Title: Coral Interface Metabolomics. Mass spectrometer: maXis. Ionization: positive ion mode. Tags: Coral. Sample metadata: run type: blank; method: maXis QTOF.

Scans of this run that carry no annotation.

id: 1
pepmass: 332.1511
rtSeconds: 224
ions:
  - mz: 73.0383
    intensity: 9
  - mz: 105.0339
    intensity: 17
  - mz: 137.0229
    intensity: 13
  - mz: 148.1197
    intensity: 8
  - mz: 148.9265
    intensity: 5
  - mz: 149.0588
    intensity: 100
  - mz: 150.0591
    intensity: 10
  - mz: 155.1198
    intensity: 9
  - mz: 166.0972
    intensity: 12
  - mz: 175.0429
    intensity: 12
  - mz: 186.9884
    intensity: 8
  - mz: 188.1591
    intensity: 9
  - mz: 191.1485
    intensity: 11
  - mz: 213.8927
    intensity: 7
  - mz: 218.9077
    intensity: 5
  - mz: 224.9398
    intensity: 8
  - mz: 228.2344
    intensity: 11
  - mz: 232.0461
    intensity: 9
  - mz: 238.0162
    intensity: 7
  - mz: 240.9448
    intensity: 13
  - mz: 243.9689
    intensity: 7
  - mz: 261.0623
    intensity: 10
  - mz: 271.0879
    intensity: 9
  - mz: 290.9966
    intensity: 8
  - mz: 311.2108
    intensity: 6
  - mz: 312.1198
    intensity: 9
  - mz: 316.9037
    intensity: 9
  - mz: 330.1252
    intensity: 10

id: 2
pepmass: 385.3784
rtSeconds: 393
ions:
  - mz: 117.0181
    intensity: 17
  - mz: 123.0814
    intensity: 16
  - mz: 148.0325
    intensity: 11
  - mz: 183.0540
    intensity: 11
  - mz: 192.0150
    intensity: 6
  - mz: 196.1385
    intensity: 5
  - mz: 197.0723
    intensity: 10
  - mz: 203.1376
    intensity: 11
  - mz: 238.1079
    intensity: 6
  - mz: 240.0690
    intensity: 11
  - mz: 262.7606
    intensity: 7
  - mz: 266.2587
    intensity: 9
  - mz: 267.2685
    intensity: 7
  - mz: 289.9528
    intensity: 5
  - mz: 290.0171
    intensity: 11
  - mz: 303.1347
    intensity: 8
  - mz: 304.8296
    intensity: 10
  - mz: 315.1576
    intensity: 7
  - mz: 324.3268
    intensity: 100
  - mz: 324.8869
    intensity: 6
  - mz: 325.3347
    intensity: 6
  - mz: 325.3437
    intensity: 9
  - mz: 343.1339
    intensity: 9
  - mz: 358.1378
    intensity: 10

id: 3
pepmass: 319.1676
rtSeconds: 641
ions:
  - mz: 105.9297
    intensity: 12
  - mz: 107.0620
    intensity: 18
  - mz: 112.0744
    intensity: 10
  - mz: 138.9052
    intensity: 11
  - mz: 145.0635
    intensity: 11
  - mz: 171.0815
    intensity: 12
  - mz: 187.1248
    intensity: 9
  - mz: 196.0919
    intensity: 10
  - mz: 197.1009
    intensity: 13
  - mz: 212.0395
    intensity: 14
  - mz: 212.1108
    intensity: 10
  - mz: 213.1087
    intensity: 27
  - mz: 215.1102
    intensity: 14
  - mz: 230.1128
    intensity: 14
  - mz: 237.1107
    intensity: 33
  - mz: 238.1171
    intensity: 16
  - mz: 238.1702
    intensity: 15
  - mz: 239.1221
    intensity: 11
  - mz: 250.1592
    intensity: 9
  - mz: 260.1067
    intensity: 17
  - mz: 262.1143
    intensity: 22
  - mz: 278.1446
    intensity: 11
  - mz: 279.1393
    intensity: 15
  - mz: 281.1631
    intensity: 12
  - mz: 302.1399
    intensity: 11
  - mz: 303.1393
    intensity: 14
  - mz: 317.2160
    intensity: 12
  - mz: 319.1698
    intensity: 100

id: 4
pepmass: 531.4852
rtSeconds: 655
ions:
  - mz: 80.9475
    intensity: 17
  - mz: 95.0061
    intensity: 23
  - mz: 122.0774
    intensity: 16
  - mz: 123.0425
    intensity: 37
  - mz: 135.0065
    intensity: 16
  - mz: 147.0108
    intensity: 15
  - mz: 150.9340
    intensity: 20
  - mz: 162.9953
    intensity: 18
  - mz: 196.8669
    intensity: 15
  - mz: 197.0829
    intensity: 19
  - mz: 215.0126
    intensity: 18
  - mz: 217.0989
    intensity: 17
  - mz: 217.1194
    intensity: 17
  - mz: 221.1301
    intensity: 17
  - mz: 273.1265
    intensity: 19
  - mz: 282.2791
    intensity: 21
  - mz: 284.0721
    intensity: 16
  - mz: 289.9554
    intensity: 16
  - mz: 294.0793
    intensity: 17
  - mz: 307.1551
    intensity: 19
  - mz: 319.1181
    intensity: 15
  - mz: 330.1420
    intensity: 17
  - mz: 333.1830
    intensity: 16
  - mz: 358.2384
    intensity: 17
  - mz: 370.1920
    intensity: 16
  - mz: 465.7735
    intensity: 15
  - mz: 499.3536
    intensity: 15
  - mz: 531.4844
    intensity: 100

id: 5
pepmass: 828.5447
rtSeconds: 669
ions:
  - mz: 48.9076
    intensity: 9
  - mz: 84.0749
    intensity: 13
  - mz: 87.9779
    intensity: 8
  - mz: 100.1307
    intensity: 10
  - mz: 106.0683
    intensity: 9
  - mz: 124.0882
    intensity: 16
  - mz: 126.0140
    intensity: 8
  - mz: 127.0852
    intensity: 9
  - mz: 158.9758
    intensity: 9
  - mz: 162.1014
    intensity: 8
  - mz: 163.0164
    intensity: 10
  - mz: 163.1200
    intensity: 8
  - mz: 164.1207
    intensity: 18
  - mz: 165.1131
    intensity: 33
  - mz: 165.1426
    intensity: 9
  - mz: 166.0978
    intensity: 100
  - mz: 167.1012
    intensity: 19
  - mz: 168.1124
    intensity: 18
  - mz: 232.0729
    intensity: 8
  - mz: 233.0187
    intensity: 8
  - mz: 233.0430
    intensity: 9
  - mz: 274.8741
    intensity: 8
  - mz: 283.9653
    intensity: 8
  - mz: 285.8275
    intensity: 9
  - mz: 318.8949
    intensity: 8
  - mz: 438.9882
    intensity: 9
  - mz: 464.2781
    intensity: 9
  - mz: 717.2209
    intensity: 8

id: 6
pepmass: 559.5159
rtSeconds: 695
ions:
  - mz: 47.0599
    intensity: 14
  - mz: 99.0437
    intensity: 12
  - mz: 121.0608
    intensity: 13
  - mz: 123.0461
    intensity: 18
  - mz: 129.1283
    intensity: 14
  - mz: 132.9947
    intensity: 15
  - mz: 138.9071
    intensity: 12
  - mz: 147.0112
    intensity: 13
  - mz: 161.0177
    intensity: 16
  - mz: 167.0463
    intensity: 14
  - mz: 168.9969
    intensity: 17
  - mz: 170.9588
    intensity: 12
  - mz: 173.0837
    intensity: 13
  - mz: 189.0134
    intensity: 14
  - mz: 237.1061
    intensity: 14
  - mz: 239.0937
    intensity: 12
  - mz: 260.9786
    intensity: 13
  - mz: 264.8543
    intensity: 13
  - mz: 297.1220
    intensity: 13
  - mz: 307.1839
    intensity: 14
  - mz: 313.1952
    intensity: 13
  - mz: 341.1632
    intensity: 12
  - mz: 344.2064
    intensity: 13
  - mz: 390.9580
    intensity: 12
  - mz: 413.2587
    intensity: 12
  - mz: 468.7356
    intensity: 13
  - mz: 515.3365
    intensity: 13
  - mz: 559.5140
    intensity: 100

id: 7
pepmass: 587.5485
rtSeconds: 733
ions:
  - mz: 80.9424
    intensity: 9
  - mz: 83.0756
    intensity: 11
  - mz: 136.0914
    intensity: 10
  - mz: 147.0158
    intensity: 13
  - mz: 148.0205
    intensity: 14
  - mz: 150.0980
    intensity: 12
  - mz: 168.0473
    intensity: 9
  - mz: 173.0916
    intensity: 12
  - mz: 176.0674
    intensity: 9
  - mz: 177.0685
    intensity: 10
  - mz: 190.0197
    intensity: 19
  - mz: 196.8687
    intensity: 10
  - mz: 198.8652
    intensity: 12
  - mz: 216.9532
    intensity: 10
  - mz: 246.9899
    intensity: 9
  - mz: 258.8059
    intensity: 11
  - mz: 283.2628
    intensity: 11
  - mz: 285.1159
    intensity: 12
  - mz: 337.1034
    intensity: 10
  - mz: 345.2436
    intensity: 10
  - mz: 348.9805
    intensity: 10
  - mz: 457.9060
    intensity: 12
  - mz: 459.3163
    intensity: 19
  - mz: 460.3424
    intensity: 9
  - mz: 473.0061
    intensity: 12
  - mz: 489.3445
    intensity: 9
  - mz: 533.3785
    intensity: 10
  - mz: 587.5477
    intensity: 100

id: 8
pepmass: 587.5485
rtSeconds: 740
ions:
  - mz: 49.0497
    intensity: 18
  - mz: 89.0592
    intensity: 20
  - mz: 107.9832
    intensity: 17
  - mz: 149.0867
    intensity: 16
  - mz: 157.0894
    intensity: 19
  - mz: 162.9990
    intensity: 20
  - mz: 163.0472
    intensity: 17
  - mz: 165.0229
    intensity: 18
  - mz: 175.0351
    intensity: 18
  - mz: 181.0828
    intensity: 16
  - mz: 188.0010
    intensity: 16
  - mz: 200.8691
    intensity: 16
  - mz: 200.9565
    intensity: 16
  - mz: 202.1107
    intensity: 19
  - mz: 216.9211
    intensity: 35
  - mz: 222.8785
    intensity: 18
  - mz: 252.0676
    intensity: 18
  - mz: 254.0535
    intensity: 19
  - mz: 286.7700
    intensity: 26
  - mz: 334.8882
    intensity: 18
  - mz: 368.9515
    intensity: 16
  - mz: 373.1137
    intensity: 23
  - mz: 410.9347
    intensity: 17
  - mz: 415.1201
    intensity: 17
  - mz: 443.1600
    intensity: 23
  - mz: 459.3708
    intensity: 18
  - mz: 544.3893
    intensity: 16
  - mz: 587.5493
    intensity: 100

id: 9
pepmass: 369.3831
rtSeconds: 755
ions:
  - mz: 80.9482
    intensity: 50
  - mz: 105.0004
    intensity: 26
  - mz: 107.9694
    intensity: 42
  - mz: 116.0546
    intensity: 31
  - mz: 132.9855
    intensity: 32
  - mz: 138.8953
    intensity: 33
  - mz: 155.0800
    intensity: 26
  - mz: 177.0710
    intensity: 25
  - mz: 191.1071
    intensity: 25
  - mz: 196.1023
    intensity: 35
  - mz: 198.8616
    intensity: 30
  - mz: 207.0948
    intensity: 32
  - mz: 213.1140
    intensity: 28
  - mz: 223.8913
    intensity: 25
  - mz: 225.0767
    intensity: 26
  - mz: 233.0280
    intensity: 27
  - mz: 243.0938
    intensity: 25
  - mz: 254.0499
    intensity: 26
  - mz: 254.8204
    intensity: 24
  - mz: 301.0685
    intensity: 30
  - mz: 302.8440
    intensity: 28
  - mz: 307.1872
    intensity: 23
  - mz: 314.1878
    intensity: 24
  - mz: 324.3279
    intensity: 100
  - mz: 324.3711
    intensity: 31
  - mz: 325.3221
    intensity: 38
  - mz: 367.2309
    intensity: 31
  - mz: 369.3804
    intensity: 43

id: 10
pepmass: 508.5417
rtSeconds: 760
ions:
  - mz: 87.9760
    intensity: 11
  - mz: 91.0548
    intensity: 9
  - mz: 102.0935
    intensity: 7
  - mz: 121.1000
    intensity: 10
  - mz: 134.9987
    intensity: 8
  - mz: 162.9986
    intensity: 7
  - mz: 178.0058
    intensity: 8
  - mz: 189.0814
    intensity: 10
  - mz: 196.8683
    intensity: 8
  - mz: 198.8648
    intensity: 8
  - mz: 206.8931
    intensity: 11
  - mz: 210.1467
    intensity: 8
  - mz: 226.9532
    intensity: 9
  - mz: 245.1122
    intensity: 10
  - mz: 256.2611
    intensity: 21
  - mz: 257.2662
    intensity: 14
  - mz: 258.7190
    intensity: 7
  - mz: 266.8523
    intensity: 12
  - mz: 279.8865
    intensity: 10
  - mz: 283.1702
    intensity: 9
  - mz: 284.2920
    intensity: 8
  - mz: 286.3183
    intensity: 9
  - mz: 288.2050
    intensity: 7
  - mz: 299.1328
    intensity: 8
  - mz: 328.2704
    intensity: 7
  - mz: 421.2123
    intensity: 9
  - mz: 492.5676
    intensity: 8
  - mz: 508.5463
    intensity: 100
